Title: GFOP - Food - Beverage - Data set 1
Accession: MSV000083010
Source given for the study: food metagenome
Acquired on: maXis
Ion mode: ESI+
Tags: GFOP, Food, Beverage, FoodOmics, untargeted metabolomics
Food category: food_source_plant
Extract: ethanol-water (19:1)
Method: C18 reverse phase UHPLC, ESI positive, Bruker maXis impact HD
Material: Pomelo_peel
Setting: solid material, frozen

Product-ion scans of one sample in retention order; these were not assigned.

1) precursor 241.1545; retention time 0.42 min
<mz_array>241.1527 196.0962 179.0338 128.1070 168.1019</mz_array>
<intensity_array>100.0 17.4 8.8 7.7 4.7</intensity_array>

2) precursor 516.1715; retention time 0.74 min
<mz_array>228.0861 154.0497 210.0757 229.0886 179.0694 180.0676 155.0518</mz_array>
<intensity_array>100.0 45.6 16.2 15.4 6.4 4.0 3.4</intensity_array>

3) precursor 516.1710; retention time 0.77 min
<mz_array>228.0860 154.0492 210.0757 229.0884 179.0686 180.0656 138.0895 155.0521</mz_array>
<intensity_array>100.0 45.8 13.5 9.8 6.2 4.6 3.2 3.1</intensity_array>

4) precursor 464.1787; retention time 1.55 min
<mz_array>305.1353 287.1242 265.1427 247.1318 306.1389 339.1082 217.1215</mz_array>
<intensity_array>100.0 13.1 10.8 7.3 7.2 4.0 3.6</intensity_array>

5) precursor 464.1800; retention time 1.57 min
<mz_array>305.1355 265.1438 287.1243 306.1412 247.1337 339.1119 187.1103</mz_array>
<intensity_array>100.0 12.7 10.1 8.6 4.6 3.2 3.1</intensity_array>

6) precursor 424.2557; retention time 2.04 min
<mz_array>177.0541 307.1765 145.0295 343.1691 178.0583 248.1282 167.1165</mz_array>
<intensity_array>100.0 29.3 23.9 11.8 9.3 7.4 4.3</intensity_array>

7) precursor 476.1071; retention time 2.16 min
<mz_array>163.0390 317.0859 179.0324 318.0939 389.0834</mz_array>
<intensity_array>100.0 40.2 20.7 10.5 10.5</intensity_array>

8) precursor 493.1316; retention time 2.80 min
<mz_array>493.1309 331.0995 185.0190 219.0165 163.0357 237.0273 201.0051 257.2021 255.0149 332.1003</mz_array>
<intensity_array>100.0 21.5 12.8 11.0 8.8 6.3 5.6 3.4 3.1 3.1</intensity_array>

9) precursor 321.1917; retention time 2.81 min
<mz_array>177.0537 145.0295 178.0564 149.0569 248.1279 117.0352 163.0372 128.1176 146.0274</mz_array>
<intensity_array>100.0 40.0 10.8 7.1 5.2 4.8 4.6 3.6 3.5</intensity_array>

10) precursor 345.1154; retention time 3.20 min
<mz_array>345.1152 301.1241 259.1139 293.0901 228.0864 271.0398 98.9754 302.1293 154.0480 219.0166 311.1000 127.0399 237.0282 276.0840</mz_array>
<intensity_array>100.0 27.2 10.8 10.4 7.6 7.2 6.7 5.8 5.6 5.2 5.1 4.7 4.3 3.9</intensity_array>

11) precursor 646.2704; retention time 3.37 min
<mz_array>380.2065 646.2711 228.0863 398.2173 381.2094 352.2106 399.2206 602.2802 229.0915 603.2841 308.1480 618.2756 154.0492 353.2130</mz_array>
<intensity_array>100.0 99.0 59.8 33.6 21.5 15.9 12.9 12.7 7.0 4.7 4.1 4.1 3.9 3.9</intensity_array>

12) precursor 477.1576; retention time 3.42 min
<mz_array>477.1577 433.1706 434.1694 391.1569 475.2515 293.0900 403.0867 359.0960 127.0377 311.1054 415.1605 373.1540 425.1353 341.0826</mz_array>
<intensity_array>100.0 88.5 22.3 17.5 15.0 14.4 14.1 13.9 6.7 5.5 5.2 4.4 4.4 4.3</intensity_array>

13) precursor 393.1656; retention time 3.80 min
<mz_array>189.0536 243.1009 133.0607 131.0492 190.0579 244.1058 201.0537 159.0415 203.0702 261.1089 187.0388 127.0381 87.0558 173.0596</mz_array>
<intensity_array>100.0 50.8 15.9 9.7 9.6 9.6 9.1 7.1 7.0 6.7 6.6 6.5 5.3 3.4</intensity_array>

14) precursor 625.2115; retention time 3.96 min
<mz_array>622.0288 623.0320 540.0052 625.2111 445.1468 463.1568 477.9892 558.0154 475.9911</mz_array>
<intensity_array>100.0 23.6 13.1 11.6 11.6 9.4 5.3 4.9 3.3</intensity_array>

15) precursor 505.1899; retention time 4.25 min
<mz_array>503.2097 459.2193 417.2086 460.2239 255.1560 505.1940 461.2006 418.2123 359.1311</mz_array>
<intensity_array>100.0 92.0 25.9 21.6 9.3 9.1 7.3 5.0 4.9</intensity_array>

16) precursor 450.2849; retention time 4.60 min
<mz_array>228.0856 154.0493 210.0755 229.0890 155.0540 180.0627 163.0388 182.0819</mz_array>
<intensity_array>100.0 48.1 10.0 8.1 7.1 5.0 3.9 3.4</intensity_array>

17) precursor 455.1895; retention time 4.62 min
<mz_array>455.1886 411.1975 412.2017 369.1890 287.0378 230.0919 154.0508 243.0383 271.0545 229.0876 228.0853 289.0498 413.1870 370.1940</mz_array>
<intensity_array>100.0 93.6 25.3 24.6 9.2 8.5 8.4 8.2 7.1 6.6 6.2 5.2 4.1 4.0</intensity_array>

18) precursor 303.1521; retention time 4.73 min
<mz_array>303.1518 294.1475 265.1075 256.1011 288.1459 250.1016 189.0551 301.1082 226.0972 191.0735 243.1019 289.1553 207.0696 279.1447</mz_array>
<intensity_array>100.0 37.7 22.2 15.2 13.5 7.8 7.6 5.7 5.6 4.9 3.9 3.5 3.3 3.3</intensity_array>

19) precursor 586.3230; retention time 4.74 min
<mz_array>303.1509 586.3227 571.3223 561.3379 559.3254 294.1458 543.3229 567.3491 243.1055 572.3240 448.2527 562.3417 291.1363 423.2245</mz_array>
<intensity_array>100.0 47.9 42.3 34.4 16.8 9.7 8.1 7.2 7.1 6.7 6.5 6.3 5.9 5.9</intensity_array>

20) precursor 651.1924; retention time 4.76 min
<mz_array>257.0803 153.0179 258.0843 127.0387 85.0290 129.0544 171.0282</mz_array>
<intensity_array>100.0 18.0 17.9 7.2 4.3 4.1 3.3</intensity_array>

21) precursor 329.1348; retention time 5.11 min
<mz_array>301.0340 316.0575 273.0393 302.0383 329.1355 317.0588</mz_array>
<intensity_array>100.0 32.9 18.3 12.9 9.6 4.5</intensity_array>

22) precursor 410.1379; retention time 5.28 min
<mz_array>280.0854 263.0744 254.0697 289.0908 237.0593 177.0488 189.0537 335.0798 228.0547 255.0589 186.0538 246.0546 317.0717 172.0527</mz_array>
<intensity_array>100.0 77.7 62.8 60.6 45.3 39.1 36.3 19.7 16.5 16.0 9.7 9.4 7.9 7.6</intensity_array>

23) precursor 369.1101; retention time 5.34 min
<mz_array>203.0341 189.0540 243.1011 153.1263 175.0373 201.0556 173.0566 135.1163 244.1081 147.0436 131.0476 93.0704 159.0441 187.0345</mz_array>
<intensity_array>100.0 54.1 42.8 17.6 13.6 13.6 13.5 11.0 9.6 9.5 9.2 6.8 6.6 5.6</intensity_array>

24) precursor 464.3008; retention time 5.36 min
<mz_array>228.0865 154.0491 288.0717 210.0768 189.0542 229.0881 289.0761 155.0520 261.1093</mz_array>
<intensity_array>100.0 35.3 24.6 18.5 11.9 9.8 4.1 4.0 3.1</intensity_array>

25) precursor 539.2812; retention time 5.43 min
<mz_array>283.0936 539.2830 261.1103 284.0959 189.0528 319.1385 243.0996</mz_array>
<intensity_array>100.0 80.9 13.9 8.2 7.2 5.3 4.5</intensity_array>

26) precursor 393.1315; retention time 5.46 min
<mz_array>224.0069 225.0134 393.1348 191.1046 242.0175 226.0198 243.0252</mz_array>
<intensity_array>100.0 83.0 16.8 13.0 11.7 8.8 6.9</intensity_array>

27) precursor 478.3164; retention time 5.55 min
<mz_array>228.0862 154.0493 229.0878 210.0757 155.0521 203.0338</mz_array>
<intensity_array>100.0 29.8 12.5 11.8 4.0 3.2</intensity_array>

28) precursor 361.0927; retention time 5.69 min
<mz_array>359.1467 313.1039 314.1076 361.0895 346.0686</mz_array>
<intensity_array>100.0 22.2 7.4 5.2 3.5</intensity_array>

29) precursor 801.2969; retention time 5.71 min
<mz_array>203.1066 221.1169 135.1165 127.0383 273.0750 315.0859 175.1114 204.1096 195.0290 271.0606 222.1195 153.0539 365.1606 135.0436</mz_array>
<intensity_array>100.0 95.8 79.0 24.8 24.0 21.6 20.2 18.2 17.9 15.3 12.6 12.6 8.2 6.8</intensity_array>

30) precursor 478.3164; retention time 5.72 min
<mz_array>228.0860 154.0493 210.0761 229.0892 180.0654 155.0530</mz_array>
<intensity_array>100.0 43.2 14.0 12.6 3.7 3.3</intensity_array>
